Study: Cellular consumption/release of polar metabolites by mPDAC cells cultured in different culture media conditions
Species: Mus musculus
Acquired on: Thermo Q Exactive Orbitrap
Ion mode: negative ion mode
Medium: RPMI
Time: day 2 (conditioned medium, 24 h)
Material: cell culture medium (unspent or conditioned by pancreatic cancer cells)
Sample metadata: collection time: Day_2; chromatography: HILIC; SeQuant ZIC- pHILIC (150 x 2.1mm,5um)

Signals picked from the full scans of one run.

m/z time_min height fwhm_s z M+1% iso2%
406.905 8.54 2.5e4 31 - - -
292.202 8.54 2.0e4 18 - - -
233.926 8.56 1.3e5 30 - - -
344.130 8.56 8.5e4 16 - - -
155.948 8.56 4.6e4 31 - - -
156.945 8.56 3.6e4 29 - - -
343.134 8.56 2.5e4 14 - - -
350.863 8.58 5.2e4 29 1 38 -
137.988 8.58 4.7e4 38 - - -
286.061 8.58 4.5e4 13 - - -
159.509 8.58 3.9e4 20 - - -
274.883 8.58 3.7e4 33 - - -
175.956 8.58 1.9e4 29 - - -
361.010 8.60 1.2e5 17 1 20 -
184.090 8.60 7.2e4 8 - - -
370.872 8.60 5.4e4 27 - - -
283.032 8.60 4.3e4 18 - - -
320.898 8.60 3.7e4 30 - - -
326.094 8.60 2.0e4 11 - - -
340.978 8.60 1.9e4 15 - - -
397.164 8.60 1.9e4 7 - - -
179.058 8.62 2.1e5 17 1 9 -
242.054 8.62 8.2e4 15 - - -
356.053 8.62 5.4e4 10 - - -
360.014 8.62 4.8e4 21 - - -
115.004 8.62 3.8e4 6 - - -
438.988 8.62 3.0e4 18 - - -
293.893 8.62 2.6e4 27 - - -
157.125 8.62 2.4e4 17 - - -
190.074 8.62 2.4e4 8 - - -
119.082 8.62 2.2e4 11 - - -
434.030 8.62 2.2e4 11 - - -
139.977 8.62 2.2e4 25 - - -
417.191 8.62 2.2e4 8 - - -
292.117 8.62 2.0e4 7 - - -
315.096 8.62 1.9e4 10 - - -
120.058 8.64 4.4e4 12 - - -
553.809 8.64 2.3e4 6 - - -
140.979 8.64 2.3e4 22 - - -
314.933 8.64 2.3e4 25 - - -
364.039 8.64 1.9e4 8 - - -
313.011 8.66 5.9e4 8 - - -
113.025 8.66 5.7e4 17 - - -
143.036 8.66 5.6e4 19 - - -
101.025 8.66 4.9e4 28 - - -
71.014 8.66 3.6e4 16 - - -
386.976 8.66 3.2e4 11 - - -
94.990 8.66 3.2e4 13 - - -
339.007 8.66 3.0e4 12 - - -
239.025 8.66 2.5e4 16 - - -
412.094 8.66 2.4e4 25 - - -
326.144 8.66 2.3e4 12 - - -
234.923 8.68 8.2e4 48 - - -
166.959 8.68 6.3e4 35 - - -
115.034 8.68 5.1e4 6 - - -
172.952 8.68 4.7e4 21 - - -
159.042 8.68 4.3e4 11 - - -
421.001 8.68 4.3e4 10 - - -
349.122 8.68 3.7e4 10 - - -
316.984 8.68 3.1e4 12 - - -
300.103 8.68 2.5e4 11 - - -
171.053 8.68 2.3e4 8 - - -
160.951 8.68 2.1e4 37 - - -
447.177 8.68 2.1e4 15 - - -
308.998 8.70 1.6e5 12 - - -
164.040 8.70 1.5e5 12 - - -
273.885 8.70 6.4e4 31 - - -
334.994 8.70 4.9e4 11 - - -
470.155 8.70 3.3e4 11 - - -
130.015 8.70 2.6e4 13 - - -
668.070 8.70 2.0e4 6 - - -
343.024 8.72 2.2e5 13 1 12 15
188.941 8.72 1.1e5 36 - - -
200.058 8.72 8.7e4 13 - - -
115.034 8.72 7.1e4 6 - - -
542.034 8.72 6.3e4 15 - - -
287.054 8.72 5.6e4 11 - - -
236.955 8.72 5.4e4 29 - - -
296.085 8.72 4.0e4 12 - - -
237.952 8.72 4.0e4 28 - - -
106.070 8.72 3.4e4 12 - - -
84.011 8.72 3.0e4 7 - - -
111.021 8.72 2.7e4 40 - - -
220.938 8.72 2.4e4 33 - - -
116.036 8.72 2.2e4 33 - - -
313.933 8.74 1.3e5 27 - - -
338.007 8.74 8.9e4 13 - - -
212.052 8.74 4.9e4 17 - - -
172.967 8.74 4.2e4 25 - - -
159.511 8.74 3.8e4 15 - - -
116.960 8.74 1.9e4 35 - - -
292.894 8.76 8.8e4 28 - - -
174.963 8.76 7.8e4 31 - - -
173.083 8.76 4.0e4 13 - - -
94.992 8.76 3.1e4 10 - - -
90.972 8.76 3.0e4 23 - - -
398.876 8.76 3.0e4 29 - - -
133.015 8.76 2.9e4 17 - - -
211.099 8.76 1.9e4 13 - - -
311.904 8.78 7.2e4 28 - - -
312.901 8.78 5.1e4 27 - - -
358.883 8.78 3.4e4 33 - - -
94.978 8.80 9.6e4 17 - - -
169.851 8.80 4.9e4 7 - - -
172.952 8.80 4.5e4 18 - - -
184.969 8.80 4.4e4 35 - - -
94.972 8.80 3.8e4 28 - - -
187.093 8.80 3.7e4 11 - - -
290.896 8.80 3.5e4 27 - - -
167.853 8.80 3.0e4 5 - - -
334.899 8.80 2.1e4 15 - - -
120.013 8.80 2.1e4 10 - - -
258.984 8.82 1.3e5 12 - - -
260.982 8.82 1.2e5 15 - - -
167.022 8.82 6.8e4 8 - - -
233.108 8.82 5.8e4 11 - - -
94.990 8.82 4.1e4 12 - - -
423.991 8.82 3.1e4 11 - - -
206.952 8.82 2.6e4 31 - - -
124.002 8.82 2.3e4 39 - - -
222.766 8.82 1.9e4 5 - - -
236.006 8.84 2.2e5 11 - - -
238.004 8.84 2.0e5 11 - - -
216.020 8.84 5.9e4 11 - - -
277.966 8.84 5.8e4 35 - - -
294.906 8.84 3.2e4 13 - - -
125.901 8.84 2.8e4 10 - - -
242.963 8.84 2.5e4 34 - - -
87.046 8.84 2.2e4 31 - - -
298.916 8.86 7.8e4 31 - - -
228.934 8.86 6.6e4 33 - - -
194.941 8.86 4.4e4 40 - - -
162.961 8.86 4.4e4 36 - - -
214.785 8.86 4.1e4 6 - - -
176.819 8.86 3.7e4 8 - - -
134.974 8.86 3.3e4 31 - - -
212.787 8.86 3.0e4 5 - - -
267.020 8.86 2.4e4 5 - - -
180.814 8.86 2.3e4 8 - - -
297.919 8.86 2.2e4 25 - - -
272.924 8.86 2.1e4 8 - - -
408.842 8.88 7.4e4 11 1 32 103
178.817 8.88 5.4e4 10 - - -
213.785 8.88 3.4e4 5 - - -
312.853 8.90 6.2e4 10 - - -
216.782 8.90 4.5e4 8 - - -
94.973 8.90 4.1e4 10 - - -
104.004 8.92 2.9e4 21 - - -
314.851 8.94 7.0e4 10 - - -
255.824 8.94 6.8e4 5 - - -
171.833 8.94 6.6e4 27 - - -
257.821 8.94 6.1e4 5 - - -
334.859 8.94 5.8e4 13 - - -
174.830 8.94 4.1e4 8 - - -
181.073 8.94 3.6e4 12 - - -
134.918 8.94 3.1e4 5 - - -
316.882 8.94 2.7e4 5 - - -
74.216 8.94 1.9e4 28 - - -
366.889 8.96 1.6e5 17 - - -
170.835 8.96 1.5e5 12 - - -
176.906 8.96 1.5e5 11 - - -
174.908 8.96 1.4e5 13 - - -
118.953 8.96 7.6e4 24 - - -
140.935 8.96 2.0e4 5 - - -
98.963 8.98 1.5e5 8 - - -
198.081 8.98 1.4e5 13 - - -
168.838 8.98 9.1e4 13 - - -
251.065 8.98 8.4e4 16 - - -
685.195 8.98 8.2e4 10 - - -
346.881 8.98 7.9e4 7 - - -
269.903 8.98 6.5e4 11 - - -
208.966 8.98 5.7e4 6 - - -
442.870 8.98 5.1e4 7 - - -
289.911 9.00 2.2e5 14 - - -
96.960 9.00 1.5e5 7 - - -
164.841 9.00 1.4e5 10 - - -
162.844 9.00 1.4e5 8 - - -
167.838 9.00 1.1e5 13 - - -
172.831 9.00 8.2e4 12 - - -
159.846 9.00 7.2e4 8 - - -
201.115 9.00 6.1e4 10 - - -
161.843 9.00 5.9e4 11 - - -
189.078 9.00 5.5e4 10 - - -
234.058 9.00 5.4e4 11 - - -
96.950 9.00 3.0e4 6 - - -
217.050 9.02 2.3e5 12 - - -
270.900 9.02 2.0e5 10 - - -
135.896 9.02 1.6e5 23 - - -
273.103 9.02 1.4e5 11 - - -
290.908 9.02 1.4e5 13 - - -
338.032 9.02 1.3e5 10 - - -
132.901 9.02 1.1e5 8 - - -
259.057 9.02 7.9e4 8 - - -
136.878 9.02 4.8e4 8 - - -
329.155 9.02 4.3e4 5 - - -
152.888 9.02 3.9e4 7 - - -
638.052 9.02 3.7e4 8 - - -
245.160 9.02 3.6e4 8 - - -
136.937 9.02 3.5e4 19 - - -
117.436 9.02 3.2e4 7 - - -
113.226 9.02 3.1e4 6 - - -
150.891 9.04 1.4e5 26 - - -
662.392 9.04 6.9e4 6 - - -
166.837 9.04 6.8e4 8 - - -
74.210 9.04 3.9e4 21 - - -
208.944 9.06 1.5e5 12 - - -
266.806 9.06 1.3e5 14 - - -
270.800 9.06 1.1e5 14 - - -
131.958 9.06 1.0e5 11 - - -
434.896 9.06 1.0e5 8 - - -
219.047 9.06 9.5e4 7 - - -
391.888 9.06 8.4e4 7 - - -
248.056 9.06 4.9e4 11 - - -
335.024 9.06 4.3e4 8 - - -
152.885 9.08 2.0e5 18 - - -
208.926 9.08 1.9e5 14 - - -
390.889 9.08 1.8e5 12 - - -
252.069 9.08 9.7e4 16 - - -
154.882 9.08 8.9e4 19 - - -
210.923 9.08 8.0e4 11 - - -
159.515 9.08 7.8e4 10 - - -
335.905 9.08 7.3e4 10 - - -
414.879 9.08 7.2e4 10 - - -
92.470 9.08 5.2e4 29 - - -
380.909 9.08 4.8e4 7 - - -
107.594 9.08 4.5e4 8 - - -
74.184 9.08 2.6e4 6 - - -
150.888 9.10 1.9e5 19 - - -
254.940 9.10 1.8e5 8 - - -
132.887 9.10 1.8e5 11 - - -
234.933 9.10 9.8e4 12 - - -
197.960 9.10 9.0e4 13 - - -
316.083 9.10 8.3e4 11 - - -
188.094 9.10 8.1e4 8 - - -
865.183 9.10 7.3e4 11 - - -
152.873 9.10 6.7e4 14 - - -
159.454 9.10 6.7e4 10 - - -
586.762 9.10 6.0e4 25 - - -
440.876 9.10 6.0e4 7 - - -
155.912 9.10 5.6e4 10 - - -
211.733 9.10 5.3e4 36 - - -
201.636 9.10 4.9e4 26 - - -
85.194 9.10 3.5e4 14 - - -
159.512 9.12 1.7e5 19 - - -
74.941 9.12 1.1e5 10 - - -
251.947 9.12 8.4e4 7 - - -
334.915 9.12 8.2e4 8 - - -
145.052 9.12 7.8e4 10 - - -
662.408 9.12 7.8e4 12 - - -
257.926 9.12 6.5e4 10 - - -
294.399 9.12 6.0e4 25 - - -
264.922 9.12 6.0e4 24 - - -
411.496 9.12 5.9e4 25 - - -
176.459 9.12 5.5e4 20 - - -
360.116 9.12 5.4e4 17 - - -
188.417 9.12 5.4e4 32 - - -
119.313 9.12 4.7e4 29 - - -
138.430 9.12 4.2e4 10 - - -
98.963 9.14 2.0e5 12 - - -
160.843 9.14 1.5e5 14 - - -
162.840 9.14 1.3e5 16 - - -
136.864 9.14 9.7e4 25 - - -
121.034 9.14 9.0e4 10 - - -
88.005 9.14 8.5e4 26 - - -
753.662 9.14 7.1e4 24 - - -
174.966 9.14 6.0e4 7 - - -
192.245 9.14 6.0e4 25 - - -
98.960 9.14 5.9e4 17 - - -
256.743 9.14 5.8e4 23 - - -
301.904 9.14 5.5e4 13 - - -
98.940 9.14 5.4e4 11 - - -
205.875 9.14 5.3e4 12 - - -
86.409 9.14 4.6e4 23 - - -
74.220 9.14 4.6e4 17 - - -
236.929 9.14 4.6e4 8 - - -
85.251 9.14 4.5e4 20 - - -
395.750 9.14 4.4e4 18 - - -
102.876 9.14 4.4e4 7 - - -
275.937 9.14 4.4e4 11 - - -
158.588 9.14 3.6e4 60 - - -
119.987 9.16 2.0e5 12 - - -
268.803 9.16 1.7e5 16 - - -
423.986 9.16 1.3e5 5 - - -
98.957 9.16 1.1e5 13 - - -
74.962 9.16 1.1e5 19 - - -
553.776 9.16 9.2e4 6 - - -
523.372 9.16 9.1e4 20 - - -
350.364 9.16 7.9e4 18 - - -
109.794 9.16 5.7e4 21 - - -
105.986 9.16 5.6e4 10 - - -
146.693 9.16 5.4e4 21 - - -
164.013 9.16 5.0e4 10 - - -
506.356 9.16 4.2e4 30 - - -
130.847 9.16 4.1e4 19 - - -
74.228 9.16 3.9e4 12 - - -
82.637 9.16 3.7e4 26 - - -
71.795 9.16 3.4e4 26 - - -
638.026 9.18 1.3e5 12 - - -
210.844 9.18 1.2e5 18 - - -
121.984 9.18 1.1e5 7 - - -
246.059 9.18 9.5e4 20 - - -
98.954 9.18 9.3e4 12 - - -
294.403 9.18 8.2e4 26 - - -
115.004 9.18 6.8e4 20 - - -
159.505 9.18 6.7e4 15 - - -
74.218 9.18 6.1e4 18 - - -
232.614 9.18 5.6e4 30 - - -
221.009 9.18 5.4e4 18 - - -
152.923 9.18 5.3e4 19 - - -
312.353 9.18 5.2e4 23 - - -
271.320 9.18 5.2e4 25 - - -
436.947 9.18 5.0e4 24 - - -
73.602 9.18 4.7e4 23 - - -
97.521 9.18 4.4e4 18 - - -
87.592 9.18 3.8e4 17 - - -
70.628 9.18 3.8e4 13 - - -
193.543 9.18 3.7e4 13 - - -
81.552 9.18 3.5e4 27 - - -
96.964 9.20 2.1e5 12 - - -
96.984 9.20 1.8e5 8 - - -
96.956 9.20 1.6e5 13 - - -
159.509 9.20 1.6e5 21 - - -
98.958 9.20 1.4e5 17 - - -
115.957 9.20 7.8e4 7 - - -
128.692 9.20 7.1e4 18 - - -
250.852 9.20 7.0e4 24 - - -
184.704 9.20 6.5e4 21 - - -
95.033 9.20 6.3e4 14 - - -
469.731 9.20 6.1e4 20 - - -
136.086 9.20 6.0e4 23 - - -
197.526 9.20 6.0e4 13 - - -
166.998 9.20 5.9e4 11 - - -
541.268 9.20 5.7e4 18 - - -
340.998 9.20 5.4e4 9 - - -
72.391 9.20 5.1e4 17 - - -
144.137 9.20 5.1e4 26 - - -
173.091 9.20 4.9e4 31 - - -
149.317 9.20 4.9e4 9 - - -
287.175 9.20 4.7e4 24 - - -
214.886 9.20 4.6e4 18 - - -
85.183 9.20 4.5e4 12 - - -
72.690 9.20 4.4e4 23 - - -
90.447 9.20 4.1e4 11 - - -
74.531 9.20 3.3e4 33 - - -
252.102 9.22 1.4e5 6 - - -
220.015 9.22 1.2e5 10 - - -
208.847 9.22 1.2e5 17 - - -
325.029 9.22 1.1e5 8 - - -
523.385 9.22 8.2e4 11 - - -
159.568 9.22 8.2e4 20 - - -
423.938 9.22 8.1e4 23 - - -
269.129 9.22 7.4e4 6 - - -
668.491 9.22 7.4e4 7 - - -
166.942 9.22 6.6e4 8 - - -
687.963 9.22 5.8e4 15 - - -
753.676 9.22 5.8e4 13 - - -
98.774 9.22 5.2e4 7 - - -
162.539 9.22 5.0e4 21 - - -
384.527 9.22 5.0e4 25 - - -
152.888 9.22 4.5e4 17 - - -
89.206 9.22 4.5e4 24 - - -
320.560 9.22 4.4e4 20 - - -
97.521 9.22 4.3e4 21 - - -
79.106 9.22 4.3e4 21 - - -
74.198 9.22 4.0e4 26 - - -
81.197 9.22 3.6e4 15 - - -
282.036 9.24 2.0e5 15 - - -
170.835 9.24 1.6e5 9 - - -
169.835 9.24 1.6e5 11 - - -
396.986 9.24 1.1e5 9 - - -
166.027 9.24 1.0e5 27 - - -
172.832 9.24 9.6e4 15 - - -
403.085 9.24 8.1e4 33 - - -
241.031 9.24 7.3e4 6 - - -
85.186 9.24 6.7e4 10 - - -
74.205 9.24 6.3e4 11 - - -
107.594 9.24 6.3e4 9 - - -
115.922 9.24 5.3e4 14 - - -
168.752 9.24 5.0e4 18 - - -
165.601 9.24 4.9e4 31 - - -
289.052 9.24 4.4e4 9 - - -
74.843 9.24 4.2e4 36 - - -
258.984 9.26 1.5e5 13 - - -
222.048 9.26 9.9e4 26 - - -
201.804 9.26 9.1e4 23 - - -
159.449 9.26 6.1e4 15 - - -
216.295 9.26 5.3e4 33 - - -
401.119 9.26 4.4e4 15 - - -
396.103 9.26 4.2e4 7 - - -
108.137 9.26 3.8e4 19 - - -
80.141 9.26 3.6e4 33 - - -
77.757 9.26 3.5e4 14 - - -
217.020 9.28 1.7e5 29 - - -
260.982 9.28 1.4e5 32 - - -
638.016 9.28 9.7e4 12 - - -
215.055 9.28 9.1e4 14 - - -
129.057 9.28 8.1e4 15 - - -
215.014 9.28 7.8e4 7 - - -
168.838 9.28 7.6e4 12 - - -
397.096 9.30 1.1e5 12 - - -
